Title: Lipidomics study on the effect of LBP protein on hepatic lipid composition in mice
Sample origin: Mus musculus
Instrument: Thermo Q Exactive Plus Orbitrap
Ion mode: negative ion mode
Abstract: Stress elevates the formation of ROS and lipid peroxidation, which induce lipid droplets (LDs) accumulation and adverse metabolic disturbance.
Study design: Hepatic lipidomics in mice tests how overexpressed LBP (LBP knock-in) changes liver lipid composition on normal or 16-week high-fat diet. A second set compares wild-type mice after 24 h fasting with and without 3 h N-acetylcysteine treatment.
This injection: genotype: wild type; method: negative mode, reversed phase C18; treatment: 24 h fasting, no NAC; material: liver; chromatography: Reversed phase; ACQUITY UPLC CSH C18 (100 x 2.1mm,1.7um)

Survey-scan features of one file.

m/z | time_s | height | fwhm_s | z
1113.565 | 175 | 1.2e5 | 12 | -
724.379 | 176 | 4.8e5 | 9 | -
621.239 | 176 | 3.6e5 | 11 | -
563.233 | 176 | 3.6e5 | 9 | -
1051.597 | 176 | 3.4e5 | 14 | -
480.510 | 176 | 2.8e5 | 7 | -
564.272 | 176 | 2.4e5 | 19 | -
341.270 | 176 | 1.7e5 | 39 | -
625.233 | 177 | 1.7e5 | 18 | -
682.591 | 177 | 1.6e5 | 12 | -
1045.580 | 177 | 1.5e5 | 8 | -
428.187 | 179 | 3.4e5 | 16 | -
873.635 | 179 | 1.1e5 | 8 | -
730.391 | 180 | 5.8e5 | 8 | 1
634.512 | 180 | 3.3e5 | 9 | -
301.225 | 180 | 3.3e5 | 23 | -
609.493 | 180 | 3.0e5 | 16 | -
666.604 | 180 | 2.5e5 | 36 | -
413.272 | 180 | 1.8e5 | 8 | -
1052.600 | 180 | 1.4e5 | 13 | -
987.645 | 180 | 1.1e5 | 8 | -
340.286 | 181 | 6.2e5 | 9 | 1
661.523 | 181 | 5.3e5 | 8 | 1
517.319 | 181 | 5.0e5 | 11 | 1
427.287 | 181 | 3.6e5 | 18 | 1
481.113 | 181 | 2.6e5 | 13 | -
776.514 | 181 | 2.3e5 | 16 | 1
442.333 | 181 | 2.2e5 | 8 | -
479.113 | 181 | 1.7e5 | 12 | -
403.266 | 181 | 1.7e5 | 17 | -
786.429 | 181 | 1.4e5 | 8 | -
523.364 | 181 | 1.2e5 | 9 | -
484.213 | 181 | 1.0e5 | 12 | -
229.025 | 181 | 7.2e4 | 69 | -
616.286 | 183 | 9.1e5 | 20 | 1
455.210 | 183 | 8.3e5 | 16 | 1
684.273 | 183 | 5.4e5 | 16 | 1
678.256 | 183 | 5.0e5 | 12 | 1
543.335 | 183 | 2.1e5 | 9 | -
722.464 | 183 | 1.8e5 | 8 | -
